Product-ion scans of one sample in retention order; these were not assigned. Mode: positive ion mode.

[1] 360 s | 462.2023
strong (>30%): 444.1794 462.2014 445.0874 404.2124
medium (5-30%): 430.2914 418.1438 426.3810 417.2605 427.3334 402.3366

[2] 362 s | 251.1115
strong (>30%): 208.0044 168.0677 234.1251 233.1134 170.1525
medium (5-30%): 223.1818 209.0965
weak (<5%): 167.1066 135.0582 175.1413

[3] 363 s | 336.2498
strong (>30%): 318.3058 249.1596 319.2217
medium (5-30%): 301.1910 234.1514 249.9230 217.1389 262.1501 239.1196 180.2107

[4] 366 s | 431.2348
strong (>30%): 320.8732 318.8734
medium (5-30%): 221.0555 413.1562 208.8221 210.9790
weak (<5%): 414.2656

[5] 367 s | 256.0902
strong (>30%): 237.9695 208.9810
medium (5-30%): 200.0326
weak (<5%): 179.0397 201.1732 181.0738

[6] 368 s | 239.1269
strong (>30%): 221.1655
medium (5-30%): 208.1072 163.0634 222.2747 153.0795 211.1071 203.1219
weak (<5%): 183.2083 139.8635 165.1894

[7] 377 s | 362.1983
strong (>30%): 345.1831 279.0818
medium (5-30%): 159.0583 207.8934 343.2252 346.1901 344.1726 249.0907 304.0205 308.2826

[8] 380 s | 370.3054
strong (>30%): 334.2344
medium (5-30%): 328.0810 353.2440 318.2061 109.1011
weak (<5%): 316.2235 160.8306

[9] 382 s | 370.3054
strong (>30%): 334.2235 353.3000
medium (5-30%): 352.2738 294.2629 325.1409 312.3644 221.2269 317.3127 172.1865 201.8599

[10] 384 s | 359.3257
strong (>30%): 341.1581 342.2700 294.2761 331.0475 185.1434 210.0890
medium (5-30%): 293.1461 311.1656 295.1978 211.1503

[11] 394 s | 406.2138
strong (>30%): 388.1794
medium (5-30%): 389.1081 306.2523 370.0509 374.1813 361.2930 348.1092 259.0984 345.2706 371.2435

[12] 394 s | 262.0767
strong (>30%): 262.0777 178.0206
weak (<5%): 196.0308 243.2103 244.2134 244.1688 135.1165 121.1009 93.0699 107.0851

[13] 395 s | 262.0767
strong (>30%): 177.9447 244.0780
medium (5-30%): 243.0688 163.1100 245.2152 177.1884 164.1772 135.0851 161.0552 231.0119

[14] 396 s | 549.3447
strong (>30%): 238.0071 549.3491 531.3990
medium (5-30%): 240.0801 489.2092 513.4850 517.3504 512.5457 530.6708 538.4272

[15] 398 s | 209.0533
strong (>30%): 181.0055 127.0176
medium (5-30%): 191.0888 167.1203
weak (<5%): 181.9119

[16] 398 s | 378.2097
strong (>30%): 295.1123 361.1701
medium (5-30%): 360.2449 249.0859 294.1717 208.0235 171.0524 173.1240
weak (<5%): 237.2143 154.1338

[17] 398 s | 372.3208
strong (>30%): 334.2349 221.1104 129.0544
medium (5-30%): 111.0438 101.0593 355.1288 130.0579 238.0965 199.7722 356.1677

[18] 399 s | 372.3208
strong (>30%): 354.2425 334.3291 356.1082 260.1181 259.1987 355.2929 296.3033
medium (5-30%): 327.0530 336.1393 147.0198

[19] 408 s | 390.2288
strong (>30%): 373.1796 307.1198
medium (5-30%): 187.1024 206.0084 185.1348 372.2668
weak (<5%): 168.0873 170.0502

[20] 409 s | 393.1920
strong (>30%): 375.1729 240.0041
medium (5-30%): 376.1664 357.1661 309.1225 222.0093
weak (<5%): 171.0691 358.1498 310.1681

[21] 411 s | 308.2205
strong (>30%): 308.2197 291.1947
medium (5-30%): 290.2109 273.1844 193.1220 245.1896 207.1375 175.1114 179.1063
weak (<5%): 163.1115

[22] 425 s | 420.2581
strong (>30%): 375.2116 215.0693
medium (5-30%): 402.2379 403.2483 411.8459 267.1788 357.2159 276.1164 374.2043
weak (<5%): 294.2227

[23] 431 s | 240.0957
strong (>30%): 222.0188
medium (5-30%): 208.9936 221.0359 223.1137
weak (<5%): 181.0688

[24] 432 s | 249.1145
strong (>30%): 220.0490 231.2290 206.0931
medium (5-30%): 232.1245 208.1171 165.1962 151.1523 221.1554 204.0584 213.2031

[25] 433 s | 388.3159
strong (>30%): 296.2497 278.1954 343.2957 371.1942
medium (5-30%): 370.2194 325.1701 342.6808 163.0825 352.2446 247.0463

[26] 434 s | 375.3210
strong (>30%): 330.2795 357.1880 233.1362
medium (5-30%): 312.1882 249.1373 221.0924 277.0500 358.2134 339.1244 294.0790

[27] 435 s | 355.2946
strong (>30%): 292.2080 337.2791 266.8932 310.1310 338.1780
medium (5-30%): 255.0925 224.9925 250.1897 295.2200 338.9384

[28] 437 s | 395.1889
strong (>30%): 377.1375 242.0138
medium (5-30%): 378.1830 337.2508 335.2852 376.1916 359.2330 261.1970
weak (<5%): 224.0763 172.1778

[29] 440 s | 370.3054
strong (>30%): 334.2348
medium (5-30%): 328.0805 220.1287 238.0971 261.8102
weak (<5%): 148.9970 276.0305 210.9972 106.0041 154.9778

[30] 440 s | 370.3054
strong (>30%): 334.2778
medium (5-30%): 325.1894 352.2859 312.1443 294.1880 353.2606 307.1785 328.0621
weak (<5%): 310.1531 338.2417

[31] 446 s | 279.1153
strong (>30%): 261.1664 262.2425 243.2349
medium (5-30%): 260.3205 205.1469 244.2639 163.1240 165.1075 233.2804 177.1963

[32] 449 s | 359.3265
strong (>30%): 210.0377 342.1666 211.1049 294.1806
medium (5-30%): 341.2198 314.2234 312.2167 185.0396 296.1898 193.0177

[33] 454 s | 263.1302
strong (>30%): 246.0366 206.0872
medium (5-30%): 179.9994 245.1418 170.0696 227.1494
weak (<5%): 217.1870 109.1151 207.1208 161.0489

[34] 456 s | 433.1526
strong (>30%): 320.8710 377.0740 322.9024
medium (5-30%): 415.2049 279.0280 244.9402 318.8790 223.0961 210.9635 215.0680

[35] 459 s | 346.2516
strong (>30%): 328.3465 301.1725 113.1555
medium (5-30%): 264.2386 329.2574 310.1845 200.2046 172.1085 314.2945 158.0431

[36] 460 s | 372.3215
strong (>30%): 327.0486 334.1988 260.2101 354.1584 314.0258 309.1457
medium (5-30%): 355.1924 356.0941 241.1657 259.1870

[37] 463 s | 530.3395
strong (>30%): 530.3455 221.0144
medium (5-30%): 513.4376 512.4893
weak (<5%): 222.0708 292.2120 485.3610 498.3185 467.3121 294.2764

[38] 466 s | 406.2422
strong (>30%): 343.1677 361.2179 389.1800 388.1994 323.1348
medium (5-30%): 276.1803 265.2016 187.1561 387.1093 208.0928

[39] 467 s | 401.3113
strong (>30%): 383.2526
medium (5-30%): 365.3035 356.1682 384.1524 341.0049 279.0857 355.0980 201.0987 374.2725 369.1689

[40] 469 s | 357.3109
strong (>30%): 312.3104 172.0958 339.2599 294.2475
medium (5-30%): 245.1935 212.0866 340.2207 292.2296 196.0806 276.2119

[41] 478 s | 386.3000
strong (>30%): 323.1917 368.3018
medium (5-30%): 341.2006 276.2370 328.1792 350.2493 305.3185 369.3148 294.2060 301.1929

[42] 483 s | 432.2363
strong (>30%): 432.2396 98.9841 387.1920
medium (5-30%): 331.1296 210.9498 208.9525 247.0994 261.1156 377.0883 244.9970

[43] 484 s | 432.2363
strong (>30%): 377.0049 320.8974 387.1820 261.0832 321.8516 279.0206 415.2274 414.2320
medium (5-30%): 247.0441 223.0378

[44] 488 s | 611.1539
strong (>30%): 555.0594
medium (5-30%): 355.9860 354.9658

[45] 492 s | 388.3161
strong (>30%): 332.1331
medium (5-30%): 331.1298 278.2475 279.2306 261.2209 352.2454
weak (<5%): 175.0152 276.0706 243.2098

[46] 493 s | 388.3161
strong (>30%): 343.1529 332.0546 296.1808 278.1321
medium (5-30%): 331.0671 370.1936 325.2650 352.1815 371.2710
weak (<5%): 294.2441

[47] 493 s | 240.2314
strong (>30%): 240.2317
medium (5-30%): 209.0537 222.0852 181.0590 127.0121
weak (<5%): 154.0229 191.0435 165.0277 195.0567

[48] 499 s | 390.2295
strong (>30%): 237.1283 220.0951
medium (5-30%): 373.1767 293.1860 359.1758 184.0575 345.2176 372.2646 278.1546
weak (<5%): 233.0303

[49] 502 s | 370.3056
strong (>30%): 334.2347
medium (5-30%): 220.1304 328.0806 208.1306 316.2218
weak (<5%): 194.1147

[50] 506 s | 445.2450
strong (>30%): 427.2815 387.2451 429.2241
medium (5-30%): 360.1514 413.2587 233.1079 221.0168 400.4278 382.3176 399.3035

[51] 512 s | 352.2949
strong (>30%): 334.1754 194.1150
medium (5-30%): 238.1413 222.1090 128.9532 224.1249 270.2430 316.1652 282.1595 165.1116

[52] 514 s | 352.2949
strong (>30%): 334.1289 238.0700
medium (5-30%): 335.1412 282.1470 307.2269 292.2908 207.0893 172.0753 225.0467 278.0989

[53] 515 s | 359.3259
strong (>30%): 314.2761 341.3152
medium (5-30%): 342.2088 296.2808 261.3103 315.0412 313.0431 287.1749 331.4000 323.2695

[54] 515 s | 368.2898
strong (>30%): 251.0830 247.1004 268.1091 128.9530 250.0797 286.0624 136.1490
medium (5-30%): 219.2048 196.1181

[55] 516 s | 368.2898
strong (>30%): 350.1584 351.2145 268.1352 323.3093
medium (5-30%): 332.2609 310.1454 321.2643 305.2101 294.2944 336.1376

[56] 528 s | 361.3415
strong (>30%): 316.2269 343.2518 344.1802
medium (5-30%): 248.1205 329.2966 237.0922 278.2015 315.1332 234.0942 276.1791

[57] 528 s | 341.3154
strong (>30%): 258.0442 206.0727
medium (5-30%): 323.1075 287.1305 179.0623 170.0956 128.9535
weak (<5%): 324.0887 259.0486 324.9858

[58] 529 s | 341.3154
strong (>30%): 323.1275 258.0502 324.2786
medium (5-30%): 170.2115 206.0461 305.2501 297.9555 244.1969 225.2313 212.1997

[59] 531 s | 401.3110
strong (>30%): 383.2828 236.0869 365.2406 195.0225 233.0978
medium (5-30%): 384.2123 268.0795 300.3146 301.2643 341.3046

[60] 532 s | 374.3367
strong (>30%): 374.3418 356.3364 357.2318 316.2335
medium (5-30%): 291.0646 188.1915 314.2069 260.0042 230.0350 339.1203

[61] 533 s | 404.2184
strong (>30%): 321.1720 387.2192
medium (5-30%): 206.0728 170.0961 265.2271 370.1930 221.1104 140.0256 182.1534
weak (<5%): 386.1466

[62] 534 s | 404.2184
strong (>30%): 387.2772 386.2578 321.1569
medium (5-30%): 199.2005 344.1779 357.6614 348.0979
weak (<5%): 359.9441 239.0820 341.2610

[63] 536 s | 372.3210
strong (>30%): 356.1926 354.3602 327.1916 355.3079 290.0162 334.1492 336.1767 309.2875
medium (5-30%): 233.1941 206.1023

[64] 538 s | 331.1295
strong (>30%): 275.0253 174.9893 231.0469
medium (5-30%): 180.9642 227.1014
weak (<5%): 101.1132 252.9193 313.1834 83.0493

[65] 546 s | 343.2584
strong (>30%): 181.1739 325.2198 294.2989 259.8620 278.2520 243.0547
medium (5-30%): 295.2882 326.2608 172.1455 299.2705

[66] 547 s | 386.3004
strong (>30%): 331.0761 341.1633
medium (5-30%): 276.1916 323.2750 368.2251 328.1576 369.3723
weak (<5%): 330.2368

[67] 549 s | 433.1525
strong (>30%): 388.1205 377.0226 320.9267
medium (5-30%): 279.0309 387.1439 244.9698 335.1616 222.9649 322.8695 215.0232

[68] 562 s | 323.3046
strong (>30%): 235.0807 305.1585 180.0385
medium (5-30%): 224.1009 206.0541 306.1425 261.2208 224.0648 285.1965 208.0700

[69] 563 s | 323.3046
strong (>30%): 305.1457
medium (5-30%): 278.2224 306.2494 235.0948

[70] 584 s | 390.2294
strong (>30%): 249.0623 237.0877
medium (5-30%): 219.9930 373.1406 293.0942 372.2338 345.2568 359.1683 278.2293 184.1804

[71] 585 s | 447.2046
strong (>30%): 447.2053
medium (5-30%): 353.1874 391.1431
weak (<5%): 430.3310 413.3044 165.0310 297.1247 241.0620 332.2580 318.2423

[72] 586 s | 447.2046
strong (>30%): 391.0999 353.1473 430.2811
medium (5-30%): 447.2017 429.2207
weak (<5%): 413.2833 349.2410 335.0830

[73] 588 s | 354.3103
strong (>30%): 103.0615 175.0374 337.1993
medium (5-30%): 336.2621

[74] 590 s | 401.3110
strong (>30%): 383.2628 301.2146
medium (5-30%): 365.2997 384.2370 300.1465 299.1558 356.2322 341.1024 233.0718 357.2776

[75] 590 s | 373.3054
strong (>30%): 255.2316 336.2502 128.9539
medium (5-30%): 117.1305 333.9149 139.0274 253.2265 147.8123 174.9153 190.0495

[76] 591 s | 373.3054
strong (>30%): 276.2443 293.3082 356.2972 336.2903 329.1693 255.2360 275.1087 316.8711
medium (5-30%): 357.2481 294.2234

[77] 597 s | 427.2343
strong (>30%): 269.1282
medium (5-30%): 287.2405 129.0071 409.2730
weak (<5%): 111.0700

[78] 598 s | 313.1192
strong (>30%): 257.0938 83.0561
medium (5-30%): 174.9452 295.2323 205.1290 296.1855 226.9338
weak (<5%): 231.1006 294.3590 283.2139

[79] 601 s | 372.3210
strong (>30%): 316.1064 327.1121 354.2995 260.2369 300.1986 356.1312 336.2824
medium (5-30%): 355.2605 315.2004 309.2694

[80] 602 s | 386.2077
strong (>30%): 384.1246 163.8718 145.1030 251.0290 163.8458 171.8379 112.0079 214.9349

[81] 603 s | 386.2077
strong (>30%): 341.2842 369.2241
medium (5-30%): 368.3565 293.3079 185.2043
weak (<5%): 294.2265

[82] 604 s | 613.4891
strong (>30%): 527.2131
medium (5-30%): 318.2256 509.2033 577.4570 358.0689 357.0648 356.0681 142.9479 286.0090 124.9376

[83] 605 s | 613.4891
strong (>30%): 595.4009 357.0688 527.2735 358.0766 356.1166 596.3788 577.4969 355.3687
medium (5-30%): 550.4564 580.3033

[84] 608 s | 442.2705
strong (>30%): 128.9530 323.2563 173.0668 288.9470 175.9658 127.9403 171.1324 261.0978 163.0248 251.3049

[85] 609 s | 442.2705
strong (>30%): 425.2928 424.3357 397.3216
medium (5-30%): 356.9002 384.1212 323.3494 410.4554 325.3600 382.1559 342.3168

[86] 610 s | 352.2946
strong (>30%): 152.0682 210.1097 166.0839 94.0265 335.3051 124.0734 236.1266
medium (5-30%): 123.0656 295.2734 292.2270

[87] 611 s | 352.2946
strong (>30%): 335.2775 210.0919 334.2686 152.0460
medium (5-30%): 289.2062 282.2618 249.2870 320.7184 224.0891 208.0606

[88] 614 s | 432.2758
strong (>30%): 415.2314 349.1554
medium (5-30%): 320.8852 414.2942 210.1305 322.8802 321.8781 229.1892 205.9775 227.2478

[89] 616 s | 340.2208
strong (>30%): 322.2011
medium (5-30%): 240.1081 216.2056 323.1281 194.0943

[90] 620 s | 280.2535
strong (>30%): 263.1906 245.1820
medium (5-30%): 262.3313
weak (<5%): 244.1765 164.1642 165.1183 171.1657 179.1699

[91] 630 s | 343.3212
strong (>30%): 325.1354 280.2659 326.1084
medium (5-30%): 243.1041 295.1280 213.0983 271.1674 209.0808 170.0576 175.1727

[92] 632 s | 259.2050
strong (>30%): 241.1309
medium (5-30%): 175.0219 231.1206 177.2188 215.2058 188.9347 203.1038 179.0569
weak (<5%): 161.0903 185.0657

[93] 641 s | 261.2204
strong (>30%): 243.1295
medium (5-30%): 163.0546 149.1080 135.0238 161.0401 173.0591 177.0866 187.0581 233.1743
weak (<5%): 147.0016

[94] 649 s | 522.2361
strong (>30%): 449.0903 505.2411
medium (5-30%): 504.4387 466.2404
weak (<5%): 503.4844 477.3338 413.3627 296.2580

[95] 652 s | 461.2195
strong (>30%): 353.1873 165.0309 461.2213
medium (5-30%): 297.1245 405.1575 241.0620 128.9534 109.0413
weak (<5%): 164.9195 147.1167

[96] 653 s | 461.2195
strong (>30%): 405.1453 353.1424
medium (5-30%): 443.3116 444.3299 401.4159
weak (<5%): 398.4577 406.1460 445.2830 164.9084 297.1422

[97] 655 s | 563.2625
strong (>30%): 507.1711 545.4380
medium (5-30%): 518.4003 544.4137 438.4882 517.4677 546.4403 519.3504 503.2758 475.2830

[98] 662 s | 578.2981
strong (>30%): 560.4036 561.2722 265.2104 522.1813 533.1678 361.3354 559.5071
medium (5-30%): 518.1609 492.9851 515.1920

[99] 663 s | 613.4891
strong (>30%): 318.1624 595.4585 577.4003 527.2637 356.0961
medium (5-30%): 358.0756 613.4910 596.2406 357.0822 355.0984

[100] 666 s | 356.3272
strong (>30%): 338.2467 311.2666 256.1093 339.2918
medium (5-30%): 242.2414 322.1638 324.3344 310.2522 318.2231 321.2761

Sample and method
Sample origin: Mus musculus
Acquired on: LTQ Orbitrap Velos
Preparation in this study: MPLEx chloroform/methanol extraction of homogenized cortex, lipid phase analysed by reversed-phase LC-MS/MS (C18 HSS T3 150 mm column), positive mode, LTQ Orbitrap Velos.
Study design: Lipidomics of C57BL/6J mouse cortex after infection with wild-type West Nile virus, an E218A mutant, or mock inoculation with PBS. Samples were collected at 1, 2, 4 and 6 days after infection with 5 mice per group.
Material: brain cortex
Treatment: mock (PBS)
Strain: C57BL/6J
Time: 4 days
Extract: MPLEx chloroform/methanol, lipid phase
Method: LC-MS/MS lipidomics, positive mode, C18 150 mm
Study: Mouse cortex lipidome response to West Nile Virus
